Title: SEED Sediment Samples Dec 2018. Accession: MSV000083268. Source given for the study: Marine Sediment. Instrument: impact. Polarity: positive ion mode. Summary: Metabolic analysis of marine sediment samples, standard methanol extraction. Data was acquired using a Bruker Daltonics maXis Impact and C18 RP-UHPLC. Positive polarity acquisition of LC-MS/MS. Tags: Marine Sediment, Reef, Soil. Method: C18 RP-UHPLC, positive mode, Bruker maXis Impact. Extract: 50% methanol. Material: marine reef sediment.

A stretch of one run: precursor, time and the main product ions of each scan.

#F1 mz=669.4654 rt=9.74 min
mz,intensity
669.4639,100
226.9519,47
200.9529,43
158.9628,22
90.9780,12
216.9235,11
311.2983,10
326.8980,8
190.9238,7
336.9246,7
666.6371,5
396.8825,5
106.9627,4
667.3949,4
312.2952,4

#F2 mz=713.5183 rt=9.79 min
mz,intensity
713.5177,100
200.9522,1
158.9639,1
226.9544,1
310.9284,1
174.9522,1

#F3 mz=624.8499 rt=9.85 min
mz,intensity
622.0286,100
623.0320,17
540.0064,11
226.9518,4
477.9881,3
558.0194,3
216.9225,3
455.9860,2
158.9638,2
393.9697,2
475.9951,2

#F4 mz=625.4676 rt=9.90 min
mz,intensity
622.0298,100
623.0335,25
625.4692,17
540.0060,14
226.9507,8
558.0153,4
477.9891,4
216.9221,3
393.9726,3
475.9937,3
158.9624,3
413.9767,2
331.9510,2

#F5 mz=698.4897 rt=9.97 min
mz,intensity
226.9504,100
158.9642,33
698.4862,28
200.9528,14
362.9265,10
294.9415,6
218.9181,5
294.8644,5
227.9532,5
216.9217,5
90.9761,5
228.9572,5
488.9019,4
190.9233,4
378.9146,4
336.9273,3
232.9176,3
252.8771,3

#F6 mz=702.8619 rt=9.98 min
mz,intensity
226.9512,100
158.9640,35
362.9266,14
200.9517,14
90.9770,10
294.9373,9
430.9200,6
216.9247,6
699.4948,5
362.8522,5
64.9791,3
227.9508,3
699.9907,3
174.9504,2
336.9316,2

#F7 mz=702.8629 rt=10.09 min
mz,intensity
226.9512,100
158.9639,21
200.9515,12
362.9268,11
430.9123,5
216.9244,5
227.9566,4
699.4726,4
294.9382,4
90.9761,3
294.8664,3
362.8492,3
336.9368,2
80.9487,2
368.8776,2
232.9087,2

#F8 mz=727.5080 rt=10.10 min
mz,intensity
727.5092,100
226.9521,69
216.9226,31
200.9514,26
685.4304,21
252.8770,19
158.9633,17
388.8539,17
218.9209,15
320.8665,14
352.8929,12
686.4381,10
90.9767,10
456.8448,8
362.9241,8
488.8958,5

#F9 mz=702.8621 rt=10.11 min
mz,intensity
226.9512,100
158.9637,25
200.9513,11
362.9261,10
430.9117,6
90.9769,6
294.9351,5
362.8525,4
226.8794,3
699.4954,3
216.9244,3
227.9523,3
232.9126,3
336.9280,2

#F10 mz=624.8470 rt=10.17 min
mz,intensity
622.0292,100
623.0333,16
540.0062,12
226.9516,8
216.9226,6
158.9637,5
558.0175,4
477.9905,3
393.9710,3
475.9942,3
455.9868,3

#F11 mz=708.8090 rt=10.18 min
mz,intensity
200.9522,100
226.9509,29
336.9261,25
310.9267,18
216.9201,16
90.9763,12
707.1736,11
218.9192,10
368.8861,10
232.9125,9
158.9653,8
242.9373,7
504.8602,6
310.8418,6
228.9555,6
706.1604,5
298.9895,5

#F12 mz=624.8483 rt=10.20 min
mz,intensity
622.0290,100
623.0327,17
540.0077,12
226.9509,10
216.9224,6
558.0169,5
158.9637,4
477.9883,4
90.9765,3
475.9926,3
393.9730,2

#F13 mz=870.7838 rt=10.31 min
mz,intensity
226.9511,100
200.9534,32
158.9652,28
362.9298,20
430.9120,17
216.9256,16
326.8978,14
336.9279,14
394.8880,13
404.9142,8
294.9371,7
598.8569,6
328.9023,6
90.9753,6
420.8822,5
472.8966,5
530.8704,5
358.8700,5
462.8749,4
395.8912,4
556.8701,4
410.8569,4
624.8508,4

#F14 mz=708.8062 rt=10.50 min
mz,intensity
200.9529,100
226.9526,36
336.9268,25
216.9212,22
158.9640,15
310.9277,11
368.8903,11
707.1646,10
218.9166,7
242.9391,7
472.9048,6
337.9274,6
299.1269,5
378.9153,5
706.1628,5
90.9762,5
362.9330,5
227.9507,5
64.9791,5

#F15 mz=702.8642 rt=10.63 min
mz,intensity
226.9510,100
158.9647,30
90.9771,10
362.9262,9
294.9385,7
430.9158,5
200.9505,5
216.9223,4
227.9528,4
336.9282,2

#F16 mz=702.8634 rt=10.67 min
mz,intensity
226.9511,100
158.9641,32
362.9255,12
430.9147,8
200.9529,8
90.9769,6
216.9247,5
227.9557,5
294.9383,5
336.9282,2

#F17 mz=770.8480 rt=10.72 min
mz,intensity
226.9513,100
362.9249,25
158.9640,20
430.9129,12
294.9394,8
216.9233,7
200.9519,6
90.9775,4
218.9227,2
336.9220,2

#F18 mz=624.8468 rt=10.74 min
mz,intensity
622.0285,100
623.0317,19
226.9512,19
216.9226,13
540.0048,11
158.9645,8
218.9193,7
558.0150,5
477.9923,4
475.9926,4
90.9763,4
455.9896,2
393.9696,2
413.9788,2
200.9517,2

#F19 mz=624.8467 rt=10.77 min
mz,intensity
622.0290,100
226.9514,18
623.0335,16
216.9214,14
540.0058,12
158.9634,7
218.9200,5
475.9966,4
477.9914,4
558.0163,4
200.9512,3
413.9756,2

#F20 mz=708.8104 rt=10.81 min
mz,intensity
200.9523,100
226.9505,43
216.9237,30
158.9637,22
336.9254,21
378.9121,16
686.7994,10
310.9243,10
446.8967,9
90.9766,8
243.9385,8
705.8124,7
368.8866,7
707.1557,7
234.9028,6
218.9168,6

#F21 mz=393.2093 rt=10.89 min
mz,intensity
393.2101,100
90.9775,16
391.1934,5
158.9608,4
226.9526,4

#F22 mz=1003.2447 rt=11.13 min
mz,intensity
226.9512,100
1003.2452,77
430.9125,24
362.9265,22
336.9277,19
158.9630,18
216.9212,13
200.9525,9
598.8494,9
227.9526,9
90.9766,8
394.8914,8
326.8969,8
404.9082,7
498.9062,7
420.8795,7
530.8702,6
294.9477,5
540.8923,5
566.8863,4
422.8798,4
218.9191,4
334.8430,4
666.8403,4
298.9785,3
624.8443,3

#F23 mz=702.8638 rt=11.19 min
mz,intensity
226.9513,100
158.9636,25
362.9251,14
294.9409,7
430.9128,4
200.9536,4
90.9762,4
227.9553,3

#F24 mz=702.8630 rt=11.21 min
mz,intensity
226.9511,100
158.9635,26
362.9252,13
90.9767,6
430.9141,4
200.9506,3
227.9578,3
294.9384,3

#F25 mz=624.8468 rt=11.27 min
mz,intensity
622.0287,100
226.9512,26
623.0292,17
216.9223,14
158.9642,14
540.0051,13
90.9763,6
218.9203,5
477.9852,3
475.9963,3
558.0154,3
200.9524,3
393.9733,3
352.8958,2

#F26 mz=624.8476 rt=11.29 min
mz,intensity
622.0279,100
226.9506,26
623.0321,18
216.9223,15
158.9638,12
540.0053,12
558.0137,5
90.9770,5
477.9917,4
393.9714,4
218.9193,4
200.9508,3
413.9824,2

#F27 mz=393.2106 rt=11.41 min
mz,intensity
393.2089,100
90.9779,12
391.1924,9
158.9614,8
149.0233,5

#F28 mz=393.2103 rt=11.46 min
mz,intensity
393.2089,100
90.9763,12
158.9639,8
132.9897,4

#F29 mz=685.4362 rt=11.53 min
mz,intensity
685.4347,100
226.9510,32
216.9221,22
158.9635,13
218.9176,9
90.9773,9
200.9527,8
352.8952,4
206.8933,3
336.9315,2
140.9733,2
430.9142,2
342.8663,2

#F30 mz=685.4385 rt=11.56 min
mz,intensity
685.4353,100
226.9511,29
216.9219,21
158.9633,8
200.9513,6
336.9251,5
218.9221,4
352.8938,4
82.9448,2
343.0190,2

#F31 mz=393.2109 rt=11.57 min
mz,intensity
393.2095,100
90.9756,15
158.9661,7
391.2253,6
191.0280,5

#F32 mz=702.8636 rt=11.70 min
mz,intensity
226.9511,100
158.9637,29
362.9270,13
90.9765,10
294.9373,6
430.9129,6
227.9540,4

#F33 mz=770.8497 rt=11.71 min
mz,intensity
226.9509,100
362.9254,21
158.9636,20
430.9128,12
294.9396,10
227.9539,4
90.9769,4

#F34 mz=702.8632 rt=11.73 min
mz,intensity
226.9512,100
158.9638,28
362.9257,13
294.9384,8
430.9119,7
90.9773,7
227.9547,4
200.9523,2

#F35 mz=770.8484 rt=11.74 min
mz,intensity
226.9513,100
158.9637,22
362.9256,21
430.9131,13
294.9390,8
90.9759,5
227.9541,3
498.8995,3

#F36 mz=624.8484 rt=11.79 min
mz,intensity
622.0270,100
226.9519,31
623.0312,17
216.9216,16
158.9638,12
540.0081,10
477.9908,6
218.9189,6
90.9761,5
558.0142,5
455.9919,4
541.0092,3
393.9673,3
352.8975,3
200.9509,2
475.9991,2

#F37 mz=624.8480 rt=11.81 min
mz,intensity
622.0291,100
226.9515,24
623.0334,19
216.9225,14
540.0060,13
158.9641,11
218.9209,6
200.9528,5
558.0161,5
352.8951,4
477.9926,4
90.9768,3
393.9727,3
475.9998,2
331.9615,2

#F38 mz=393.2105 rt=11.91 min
mz,intensity
393.2084,100
90.9764,10
158.9641,9
391.1946,5

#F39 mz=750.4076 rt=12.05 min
mz,intensity
709.3811,100
711.3798,53
710.3845,52
712.3845,25
226.9506,7
216.9224,5
713.3850,4
693.3543,2

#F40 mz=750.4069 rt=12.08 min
mz,intensity
709.3800,100
710.3847,49
711.3804,48
712.3825,17
226.9506,7
216.9226,4
713.3856,3
693.3468,3
158.9626,2
